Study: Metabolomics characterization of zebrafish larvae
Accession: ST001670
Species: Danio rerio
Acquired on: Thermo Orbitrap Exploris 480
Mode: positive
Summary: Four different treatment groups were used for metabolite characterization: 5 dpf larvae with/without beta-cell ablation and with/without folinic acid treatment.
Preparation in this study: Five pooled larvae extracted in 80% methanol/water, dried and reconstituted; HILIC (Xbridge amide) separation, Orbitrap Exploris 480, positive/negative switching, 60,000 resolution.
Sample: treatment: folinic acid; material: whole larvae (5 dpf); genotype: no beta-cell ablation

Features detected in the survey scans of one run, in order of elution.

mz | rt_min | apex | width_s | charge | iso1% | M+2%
184.125 | 7.22 | 8.8e4 | 5 | - | - | -
565.138 | 7.22 | 8.4e4 | 4 | - | - | -
273.123 | 7.22 | 8.2e4 | 3 | - | - | -
453.198 | 7.22 | 7.6e4 | 3 | - | - | -
390.187 | 7.23 | 4.6e5 | 4 | - | - | -
305.098 | 7.23 | 4.5e5 | 3 | - | - | -
358.197 | 7.23 | 4.2e5 | 5 | 1 | 18 | -
678.342 | 7.23 | 4.1e5 | 5 | - | - | -
274.176 | 7.23 | 4.1e5 | 4 | - | - | -
461.224 | 7.23 | 4.1e5 | 4 | 1 | 32 | 24
138.055 | 7.23 | 4.1e5 | 5 | - | - | -
304.137 | 7.23 | 4.0e5 | 4 | - | - | -
556.261 | 7.23 | 3.9e5 | 5 | 1 | 34 | -
310.113 | 7.23 | 3.6e5 | 5 | - | - | -
318.166 | 7.23 | 3.0e5 | 5 | - | - | -
703.168 | 7.23 | 2.9e5 | 4 | - | - | -
587.267 | 7.23 | 2.7e5 | 4 | 1 | 28 | -
372.152 | 7.23 | 2.2e5 | 4 | - | - | -
279.101 | 7.23 | 2.2e5 | 4 | - | - | -
546.277 | 7.23 | 2.0e5 | 3 | - | - | -
229.118 | 7.23 | 1.9e5 | 5 | - | - | -
376.172 | 7.23 | 1.7e5 | 5 | - | - | -
842.426 | 7.23 | 1.4e5 | 4 | 1 | 46 | -
604.283 | 7.23 | 1.4e5 | 3 | - | - | -
287.138 | 7.23 | 1.3e5 | 3 | - | - | -
146.064 | 7.23 | 1.1e5 | 11 | - | - | -
548.816 | 7.23 | 1.1e5 | 4 | - | - | -
702.166 | 7.23 | 1.1e5 | 3 | - | - | -
377.202 | 7.23 | 1.1e5 | 3 | - | - | -
333.116 | 7.23 | 1.0e5 | 3 | - | - | -
273.172 | 7.23 | 9.4e4 | 3 | - | - | -
477.219 | 7.23 | 8.5e4 | 3 | - | - | -
273.102 | 7.23 | 8.2e4 | 7 | - | - | -
276.110 | 7.23 | 7.9e4 | 3 | - | - | -
377.142 | 7.23 | 7.8e4 | 5 | - | - | -
435.608 | 7.23 | 7.8e4 | 3 | - | - | -
286.176 | 7.23 | 7.4e4 | 8 | - | - | -
551.245 | 7.24 | 3.2e5 | 4 | - | - | -
75.076 | 7.24 | 1.9e5 | 6 | - | - | -
292.125 | 7.24 | 1.6e5 | 3 | - | - | -
361.082 | 7.24 | 1.6e5 | 3 | - | - | -
195.100 | 7.24 | 1.5e5 | 5 | - | - | -
274.092 | 7.24 | 1.5e5 | 5 | - | - | -
550.241 | 7.24 | 1.3e5 | 3 | - | - | -
292.103 | 7.24 | 1.2e5 | 4 | - | - | -
215.103 | 7.24 | 1.2e5 | 3 | - | - | -
210.062 | 7.24 | 1.1e5 | 3 | - | - | -
429.234 | 7.24 | 9.9e4 | 5 | - | - | -
303.133 | 7.24 | 8.5e4 | 3 | - | - | -
731.182 | 7.24 | 8.5e4 | 3 | - | - | -
420.162 | 7.24 | 8.2e4 | 3 | - | - | -
208.064 | 7.24 | 8.2e4 | 4 | - | - | -
375.115 | 7.24 | 7.8e4 | 3 | - | - | -
447.209 | 7.24 | 7.7e4 | 4 | - | - | -
628.137 | 7.25 | 6.6e5 | 3 | - | - | -
121.081 | 7.25 | 4.1e5 | 6 | - | - | -
362.193 | 7.25 | 3.5e5 | 4 | - | - | -
190.107 | 7.25 | 2.9e5 | 3 | - | - | -
187.108 | 7.25 | 2.5e5 | 5 | - | - | -
627.135 | 7.25 | 2.3e5 | 3 | - | - | -
723.152 | 7.25 | 1.7e5 | 3 | - | - | -
398.141 | 7.25 | 1.6e5 | 4 | - | - | -
302.171 | 7.25 | 1.4e5 | 5 | - | - | -
725.168 | 7.25 | 1.4e5 | 3 | - | - | -
630.071 | 7.25 | 1.3e5 | 5 | - | - | -
213.160 | 7.25 | 1.2e5 | 5 | - | - | -
146.075 | 7.25 | 1.0e5 | 5 | - | - | -
346.111 | 7.25 | 9.2e4 | 4 | - | - | -
170.092 | 7.25 | 8.8e4 | 6 | - | - | -
120.078 | 7.25 | 7.8e4 | 5 | - | - | -
186.076 | 7.26 | 6.2e5 | 4 | 1 | 11 | -
414.127 | 7.26 | 4.0e5 | 5 | 1 | 17 | -
173.021 | 7.26 | 4.0e5 | 4 | - | - | -
625.116 | 7.26 | 3.9e5 | 3 | - | - | -
383.122 | 7.26 | 3.3e5 | 5 | - | - | -
176.031 | 7.26 | 3.2e5 | 4 | - | - | -
116.076 | 7.26 | 3.2e5 | 5 | - | - | -
336.135 | 7.26 | 3.1e5 | 4 | - | - | -
265.085 | 7.26 | 2.9e5 | 4 | - | - | -
394.140 | 7.26 | 2.6e5 | 3 | - | - | -
213.111 | 7.26 | 2.6e5 | 4 | - | - | -
227.103 | 7.26 | 2.5e5 | 5 | - | - | -
393.137 | 7.26 | 2.4e5 | 5 | - | - | -
184.027 | 7.26 | 2.1e5 | 3 | - | - | -
532.262 | 7.26 | 2.1e5 | 4 | - | - | -
343.198 | 7.26 | 2.1e5 | 5 | - | - | -
245.113 | 7.26 | 2.0e5 | 5 | - | - | -
432.085 | 7.26 | 1.7e5 | 5 | - | - | -
391.182 | 7.26 | 1.4e5 | 4 | - | - | -
347.024 | 7.26 | 1.2e5 | 3 | - | - | -
168.065 | 7.26 | 1.0e5 | 3 | - | - | -
334.161 | 7.26 | 9.9e4 | 7 | - | - | -
452.231 | 7.26 | 8.3e4 | 3 | - | - | -
84.081 | 7.26 | 7.1e4 | 9 | - | - | -
645.165 | 7.26 | 7.0e4 | 3 | - | - | -
379.181 | 7.28 | 6.4e5 | 3 | - | - | -
98.984 | 7.28 | 3.6e5 | 4 | - | - | -
453.235 | 7.28 | 3.5e5 | 3 | - | - | -
276.144 | 7.28 | 3.4e5 | 4 | - | - | -
174.015 | 7.28 | 3.1e5 | 5 | - | - | -
84.044 | 7.28 | 2.3e5 | 3 | - | - | -
176.113 | 7.28 | 2.3e5 | 3 | - | - | -
499.281 | 7.28 | 1.9e5 | 3 | 2 | 60 | -
297.108 | 7.28 | 1.6e5 | 4 | - | - | -
174.149 | 7.28 | 1.6e5 | 7 | - | - | -
204.098 | 7.28 | 1.5e5 | 4 | - | - | -
284.080 | 7.28 | 1.5e5 | 3 | - | - | -
415.058 | 7.28 | 1.4e5 | 4 | - | - | -
260.087 | 7.28 | 1.4e5 | 3 | - | - | -
378.177 | 7.28 | 1.4e5 | 3 | - | - | -
134.118 | 7.28 | 1.2e5 | 5 | - | - | -
146.027 | 7.28 | 1.2e5 | 3 | - | - | -
191.042 | 7.28 | 1.1e5 | 4 | - | - | -
509.076 | 7.28 | 1.1e5 | 3 | - | - | -
231.098 | 7.28 | 8.8e4 | 3 | - | - | -
226.164 | 7.28 | 8.7e4 | 3 | - | - | -
324.059 | 7.29 | 5.4e5 | 3 | - | - | -
615.155 | 7.29 | 5.0e5 | 3 | 1 | 20 | -
227.167 | 7.29 | 4.8e5 | 5 | - | - | -
375.188 | 7.29 | 3.9e5 | 5 | 1 | 18 | -
176.092 | 7.29 | 3.4e5 | 5 | - | - | -
303.159 | 7.29 | 2.6e5 | 3 | - | - | -
689.300 | 7.29 | 2.5e5 | 5 | - | - | -
414.235 | 7.29 | 2.4e5 | 4 | - | - | -
320.088 | 7.29 | 2.1e5 | 5 | - | - | -
272.160 | 7.29 | 2.1e5 | 7 | - | - | -
335.064 | 7.29 | 2.1e5 | 4 | - | - | -
262.086 | 7.29 | 2.0e5 | 5 | - | - | -
248.113 | 7.29 | 1.9e5 | 5 | - | - | -
471.149 | 7.29 | 1.4e5 | 3 | - | - | -
398.203 | 7.29 | 1.4e5 | 3 | - | - | -
427.061 | 7.29 | 1.4e5 | 5 | - | - | -
325.043 | 7.29 | 1.3e5 | 3 | - | - | -
213.054 | 7.29 | 1.1e5 | 3 | - | - | -
164.074 | 7.29 | 9.4e4 | 3 | - | - | -
568.138 | 7.29 | 7.7e4 | 3 | - | - | -
417.162 | 7.29 | 7.3e4 | 3 | - | - | -
191.103 | 7.29 | 7.0e4 | 3 | - | - | -
299.100 | 7.30 | 7.3e5 | 4 | 1 | 11 | -
343.098 | 7.30 | 6.2e5 | 5 | - | - | -
186.059 | 7.30 | 5.7e5 | 5 | - | - | -
246.145 | 7.30 | 4.5e5 | 8 | - | - | -
363.077 | 7.30 | 4.2e5 | 5 | - | - | -
212.114 | 7.30 | 3.7e5 | 5 | - | - | -
327.106 | 7.30 | 2.3e5 | 5 | - | - | -
641.224 | 7.30 | 2.3e5 | 3 | - | - | -
359.072 | 7.30 | 2.2e5 | 4 | - | - | -
269.117 | 7.30 | 1.9e5 | 4 | - | - | -
349.055 | 7.30 | 1.8e5 | 5 | - | - | -
269.161 | 7.30 | 1.7e5 | 5 | - | - | -
303.092 | 7.30 | 1.6e5 | 4 | - | - | -
342.094 | 7.30 | 1.5e5 | 4 | - | - | -
489.135 | 7.30 | 1.5e5 | 3 | - | - | -
361.171 | 7.30 | 1.4e5 | 7 | - | - | -
330.073 | 7.30 | 1.3e5 | 3 | - | - | -
90.055 | 7.30 | 1.1e5 | 24 | - | - | -
318.105 | 7.31 | 3.4e5 | 5 | - | - | -
547.104 | 7.31 | 2.0e5 | 4 | - | - | -
432.209 | 7.31 | 2.0e5 | 4 | - | - | -
174.123 | 7.31 | 1.8e5 | 5 | - | - | -
357.214 | 7.31 | 8.5e4 | 5 | - | - | -
80.279 | 7.31 | 7.8e4 | 5 | - | - | -
143.081 | 7.32 | 3.8e5 | 3 | - | - | -
243.080 | 7.32 | 3.7e5 | 5 | - | - | -
322.108 | 7.32 | 3.3e5 | 5 | - | - | -
268.104 | 7.32 | 1.9e5 | 14 | - | - | -
530.146 | 7.32 | 1.9e5 | 3 | - | - | -
80.280 | 7.32 | 1.6e5 | 3 | - | - | -
79.024 | 7.32 | 1.4e5 | 4 | - | - | -
122.995 | 7.32 | 1.1e5 | 3 | - | - | -
458.165 | 7.32 | 1.1e5 | 3 | - | - | -
742.186 | 7.32 | 1.0e5 | 3 | - | - | -
427.191 | 7.32 | 1.0e5 | 3 | - | - | -
155.154 | 7.32 | 1.0e5 | 5 | - | - | -
303.105 | 7.32 | 8.6e4 | 3 | - | - | -
149.058 | 7.33 | 6.5e5 | 5 | - | - | -
194.033 | 7.33 | 6.2e5 | 6 | - | - | -
216.014 | 7.33 | 6.1e5 | 5 | - | - | -
743.188 | 7.33 | 6.1e5 | 4 | - | - | -
234.025 | 7.33 | 6.1e5 | 5 | - | - | -
675.284 | 7.33 | 5.3e5 | 5 | 1 | 34 | -
326.208 | 7.33 | 4.9e5 | 13 | 1 | 23 | -
194.118 | 7.33 | 4.2e5 | 7 | - | - | -
249.999 | 7.33 | 4.0e5 | 6 | - | - | -
584.089 | 7.33 | 3.8e5 | 7 | - | - | -
469.130 | 7.33 | 3.4e5 | 3 | - | - | -
262.129 | 7.33 | 3.0e5 | 4 | - | - | -
168.036 | 7.33 | 2.2e5 | 4 | - | - | -
106.062 | 7.33 | 2.1e5 | 4 | - | - | -
730.163 | 7.33 | 1.5e5 | 3 | - | - | -
461.035 | 7.33 | 1.4e5 | 3 | - | - | -
326.108 | 7.33 | 1.3e5 | 3 | - | - | -
146.051 | 7.33 | 1.2e5 | 5 | - | - | -
364.107 | 7.33 | 1.2e5 | 3 | - | - | -
85.028 | 7.33 | 1.1e5 | 4 | - | - | -
274.086 | 7.33 | 1.0e5 | 5 | - | - | -
414.141 | 7.33 | 8.6e4 | 3 | - | - | -
639.073 | 7.34 | 5.3e5 | 6 | - | - | -
175.071 | 7.34 | 4.9e5 | 5 | - | - | -
445.061 | 7.34 | 4.9e5 | 3 | - | - | -
845.151 | 7.34 | 4.4e5 | 3 | - | - | -
475.144 | 7.34 | 4.0e5 | 4 | - | - | -
245.161 | 7.34 | 3.9e5 | 3 | - | - | -
405.068 | 7.34 | 2.8e5 | 5 | - | - | -
162.112 | 7.34 | 2.5e5 | 5 | - | - | -
88.052 | 7.34 | 2.0e5 | 5 | - | - | -
131.034 | 7.34 | 1.9e5 | 3 | - | - | -
231.989 | 7.34 | 1.7e5 | 5 | - | - | -
276.071 | 7.34 | 1.6e5 | 6 | - | - | -
778.099 | 7.34 | 1.3e5 | 4 | - | - | -
123.980 | 7.34 | 1.3e5 | 5 | - | - | -
246.207 | 7.34 | 1.3e5 | 5 | - | - | -
246.054 | 7.34 | 1.2e5 | 5 | - | - | -
194.045 | 7.34 | 1.2e5 | 6 | - | - | -
151.064 | 7.34 | 9.8e4 | 3 | - | - | -
155.075 | 7.34 | 7.3e4 | 4 | - | - | -
624.258 | 7.35 | 1.7e5 | 5 | - | - | -
122.996 | 7.35 | 1.6e5 | 3 | - | - | -
204.117 | 7.35 | 1.2e5 | 7 | - | - | -
533.113 | 7.36 | 3.1e5 | 5 | - | - | -
537.168 | 7.36 | 1.9e5 | 4 | - | - | -
725.218 | 7.38 | 3.7e5 | 4 | - | - | -
226.150 | 7.38 | 1.0e5 | 5 | - | - | -
75.787 | 7.38 | 1.0e5 | 5 | - | - | -
513.179 | 7.39 | 6.7e5 | 5 | - | - | -
182.109 | 7.39 | 6.4e5 | 4 | - | - | -
135.088 | 7.39 | 5.0e5 | 5 | - | - | -
105.035 | 7.39 | 4.6e5 | 5 | - | - | -
300.136 | 7.39 | 4.0e5 | 3 | - | - | -
105.037 | 7.39 | 3.7e5 | 5 | - | - | -
818.328 | 7.39 | 3.1e5 | 3 | - | - | -
601.133 | 7.39 | 2.2e5 | 8 | - | - | -
267.125 | 7.39 | 2.2e5 | 4 | - | - | -
604.282 | 7.39 | 2.0e5 | 3 | - | - | -
373.171 | 7.39 | 2.0e5 | 5 | - | - | -
285.136 | 7.39 | 1.9e5 | 6 | - | - | -
238.038 | 7.39 | 1.7e5 | 5 | - | - | -
415.030 | 7.39 | 1.5e5 | 7 | - | - | -
861.347 | 7.39 | 1.1e5 | 3 | - | - | -
443.056 | 7.40 | 7.1e5 | 8 | - | - | -
76.038 | 7.40 | 6.2e5 | 5 | - | - | -
342.105 | 7.40 | 5.9e5 | 5 | - | - | -
416.033 | 7.40 | 5.3e5 | 10 | - | - | -
605.286 | 7.40 | 5.3e5 | 3 | - | - | -
705.260 | 7.40 | 4.2e5 | 3 | - | - | -
731.179 | 7.40 | 4.1e5 | 4 | - | - | -
76.037 | 7.40 | 2.4e5 | 5 | - | - | -
135.085 | 7.40 | 2.3e5 | 7 | - | - | -
325.129 | 7.40 | 2.1e5 | 5 | - | - | -
346.160 | 7.40 | 1.9e5 | 3 | - | - | -
704.257 | 7.40 | 1.9e5 | 3 | - | - | -
360.140 | 7.40 | 1.7e5 | 3 | - | - | -
455.225 | 7.40 | 1.7e5 | 8 | - | - | -
625.218 | 7.40 | 1.7e5 | 3 | - | - | -
442.053 | 7.40 | 1.6e5 | 7 | - | - | -
239.117 | 7.40 | 1.4e5 | 3 | - | - | -
75.787 | 7.40 | 1.2e5 | 3 | - | - | -
159.113 | 7.40 | 9.5e4 | 10 | - | - | -
219.116 | 7.41 | 6.2e5 | 7 | - | - | -
88.039 | 7.41 | 4.7e5 | 5 | - | - | -
244.137 | 7.41 | 4.1e5 | 5 | - | - | -
324.059 | 7.41 | 3.7e5 | 7 | - | - | -
353.106 | 7.41 | 3.0e5 | 3 | - | - | -
369.100 | 7.41 | 2.4e5 | 5 | - | - | -
417.161 | 7.41 | 2.4e5 | 5 | - | - | -
480.109 | 7.41 | 1.9e5 | 3 | - | - | -
320.145 | 7.41 | 1.6e5 | 4 | - | - | -
491.198 | 7.41 | 1.5e5 | 4 | - | - | -
341.103 | 7.41 | 1.3e5 | 4 | - | - | -
206.104 | 7.41 | 1.1e5 | 5 | - | - | -
139.055 | 7.42 | 5.3e5 | 5 | - | - | -
74.024 | 7.42 | 1.1e5 | 3 | - | - | -
334.125 | 7.42 | 1.1e5 | 3 | - | - | -
207.096 | 7.42 | 1.0e5 | 5 | - | - | -
289.157 | 7.43 | 6.3e5 | 3 | - | - | -
249.108 | 7.43 | 6.2e5 | 3 | - | - | -
416.048 | 7.43 | 5.9e5 | 4 | - | - | -
184.044 | 7.43 | 5.3e5 | 3 | - | - | -
771.130 | 7.43 | 4.3e5 | 4 | - | - | -
744.083 | 7.43 | 4.0e5 | 4 | - | - | -
433.060 | 7.43 | 3.7e5 | 5 | - | - | -
379.084 | 7.43 | 3.6e5 | 3 | - | - | -
268.069 | 7.43 | 3.5e5 | 4 | - | - | -
811.146 | 7.43 | 3.3e5 | 3 | - | - | -
398.204 | 7.43 | 3.1e5 | 4 | - | - | -
249.072 | 7.43 | 2.9e5 | 4 | - | - | -
350.120 | 7.43 | 2.9e5 | 3 | - | - | -
247.057 | 7.43 | 2.8e5 | 4 | - | - | -
336.127 | 7.43 | 2.6e5 | 3 | - | - | -
364.065 | 7.43 | 2.5e5 | 3 | - | - | -
406.161 | 7.43 | 2.4e5 | 6 | - | - | -
335.077 | 7.43 | 2.4e5 | 3 | - | - | -
422.036 | 7.43 | 2.4e5 | 8 | - | - | -
545.149 | 7.43 | 2.2e5 | 3 | - | - | -
719.038 | 7.43 | 2.1e5 | 5 | - | - | -
171.096 | 7.43 | 2.0e5 | 4 | - | - | -
245.077 | 7.43 | 2.0e5 | 3 | - | - | -
153.085 | 7.43 | 1.9e5 | 3 | - | - | -
474.104 | 7.43 | 1.8e5 | 3 | - | - | -
227.103 | 7.43 | 1.8e5 | 3 | - | - | -
258.153 | 7.43 | 1.8e5 | 4 | - | - | -
286.099 | 7.43 | 1.7e5 | 3 | - | - | -
486.126 | 7.43 | 1.7e5 | 3 | - | - | -
522.073 | 7.43 | 1.7e5 | 3 | - | - | -
288.154 | 7.43 | 1.6e5 | 3 | - | - | -
217.082 | 7.43 | 1.6e5 | 4 | - | - | -
306.076 | 7.43 | 1.6e5 | 3 | - | - | -
477.183 | 7.43 | 1.5e5 | 3 | - | - | -
198.027 | 7.43 | 1.4e5 | 3 | - | - | -
770.127 | 7.43 | 1.4e5 | 3 | - | - | -
348.082 | 7.43 | 1.2e5 | 3 | - | - | -
379.180 | 7.43 | 1.2e5 | 4 | - | - | -
362.171 | 7.43 | 1.1e5 | 5 | - | - | -
306.129 | 7.43 | 1.1e5 | 5 | - | - | -
523.741 | 7.43 | 1.1e5 | 3 | - | - | -
201.087 | 7.43 | 1.1e5 | 3 | - | - | -
75.075 | 7.43 | 1.0e5 | 5 | - | - | -
248.124 | 7.43 | 1.0e5 | 5 | - | - | -
332.184 | 7.43 | 8.9e4 | 3 | - | - | -
115.048 | 7.43 | 7.5e4 | 4 | - | - | -
320.157 | 7.44 | 6.2e5 | 4 | - | - | -
384.129 | 7.44 | 6.1e5 | 6 | - | - | -
414.885 | 7.44 | 5.8e5 | 4 | - | - | -
357.934 | 7.44 | 5.1e5 | 4 | - | - | -
248.088 | 7.44 | 4.9e5 | 5 | - | - | -
444.032 | 7.44 | 4.6e5 | 5 | - | - | -
186.016 | 7.44 | 4.4e5 | 5 | - | - | -
219.005 | 7.44 | 3.5e5 | 4 | - | - | -
275.160 | 7.44 | 3.3e5 | 5 | - | - | -
144.982 | 7.44 | 3.3e5 | 5 | - | - | -
512.051 | 7.44 | 2.9e5 | 5 | - | - | -
495.024 | 7.44 | 2.7e5 | 4 | - | - | -
273.037 | 7.44 | 2.5e5 | 4 | - | - | -
146.064 | 7.44 | 2.3e5 | 7 | - | - | -
329.014 | 7.44 | 2.3e5 | 4 | - | - | -
689.157 | 7.44 | 2.2e5 | 4 | - | - | -
76.908 | 7.44 | 2.0e5 | 3 | - | - | -
507.027 | 7.44 | 2.0e5 | 4 | - | - | -
237.016 | 7.44 | 2.0e5 | 4 | - | - | -
259.957 | 7.44 | 2.0e5 | 5 | - | - | -
191.093 | 7.44 | 1.9e5 | 5 | - | - | -
116.034 | 7.44 | 1.7e5 | 3 | - | - | -
146.980 | 7.44 | 1.6e5 | 13 | - | - | -
430.862 | 7.44 | 1.5e5 | 3 | - | - | -
73.791 | 7.44 | 1.5e5 | 3 | - | - | -
318.096 | 7.44 | 1.3e5 | 3 | - | - | -
720.316 | 7.44 | 1.2e5 | 3 | - | - | -
377.130 | 7.44 | 1.2e5 | 4 | - | - | -
254.131 | 7.44 | 1.2e5 | 3 | - | - | -
187.071 | 7.44 | 1.2e5 | 5 | - | - | -
459.050 | 7.44 | 1.1e5 | 4 | - | - | -
338.076 | 7.44 | 1.1e5 | 3 | - | - | -
373.912 | 7.44 | 1.1e5 | 5 | - | - | -
109.028 | 7.44 | 1.0e5 | 4 | - | - | -
424.097 | 7.44 | 1.0e5 | 3 | - | - | -
174.112 | 7.44 | 9.5e4 | 6 | - | - | -
227.139 | 7.44 | 6.9e4 | 5 | - | - | -
262.104 | 7.45 | 6.8e5 | 5 | - | - | -
725.927 | 7.45 | 6.2e5 | 4 | 1 | 26 | 20
249.047 | 7.45 | 4.8e5 | 5 | - | - | -
300.984 | 7.45 | 4.7e5 | 5 | - | - | -
161.038 | 7.45 | 3.9e5 | 5 | - | - | -
131.069 | 7.45 | 3.5e5 | 6 | - | - | -
123.055 | 7.45 | 2.5e5 | 5 | - | - | -
241.119 | 7.45 | 2.5e5 | 3 | - | - | -
279.065 | 7.45 | 2.3e5 | 5 | - | - | -
360.207 | 7.45 | 2.1e5 | 4 | - | - | -
144.065 | 7.45 | 2.1e5 | 5 | - | - | -
247.118 | 7.45 | 1.8e5 | 5 | - | - | -
277.968 | 7.45 | 1.8e5 | 4 | - | - | -
228.115 | 7.45 | 1.8e5 | 7 | - | - | -
240.012 | 7.45 | 1.7e5 | 7 | - | - | -
163.133 | 7.45 | 1.7e5 | 268 | - | - | -
319.154 | 7.45 | 1.4e5 | 3 | - | - | -
605.980 | 7.45 | 1.3e5 | 3 | - | - | -
292.114 | 7.45 | 1.1e5 | 5 | - | - | -
129.066 | 7.45 | 1.0e5 | 4 | - | - | -
317.166 | 7.45 | 9.0e4 | 4 | - | - | -
163.071 | 7.45 | 8.5e4 | 3 | - | - | -
148.097 | 7.45 | 8.1e4 | 4 | - | - | -
212.092 | 7.45 | 7.2e4 | 11 | - | - | -
261.037 | 7.47 | 7.4e5 | 5 | - | - | -
221.037 | 7.47 | 6.2e5 | 4 | - | - | -
522.019 | 7.47 | 4.9e5 | 5 | - | - | -
287.064 | 7.47 | 4.6e5 | 5 | - | - | -
284.084 | 7.47 | 4.6e5 | 4 | - | - | -
222.001 | 7.47 | 4.5e5 | 5 | - | - | -
316.150 | 7.47 | 4.3e5 | 4 | - | - | -
189.123 | 7.47 | 4.0e5 | 4 | - | - | -
267.057 | 7.47 | 3.8e5 | 4 | - | - | -
247.094 | 7.47 | 3.5e5 | 9 | - | - | -
218.984 | 7.47 | 3.5e5 | 5 | - | - | -
231.098 | 7.47 | 3.2e5 | 5 | - | - | -
207.005 | 7.47 | 2.9e5 | 5 | - | - | -
158.129 | 7.47 | 2.9e5 | 8 | - | - | -
489.115 | 7.47 | 2.8e5 | 4 | - | - | -
425.177 | 7.47 | 2.4e5 | 5 | - | - | -
213.025 | 7.47 | 2.4e5 | 4 | - | - | -
106.086 | 7.47 | 2.1e5 | 4 | - | - | -
275.935 | 7.47 | 2.0e5 | 5 | - | - | -
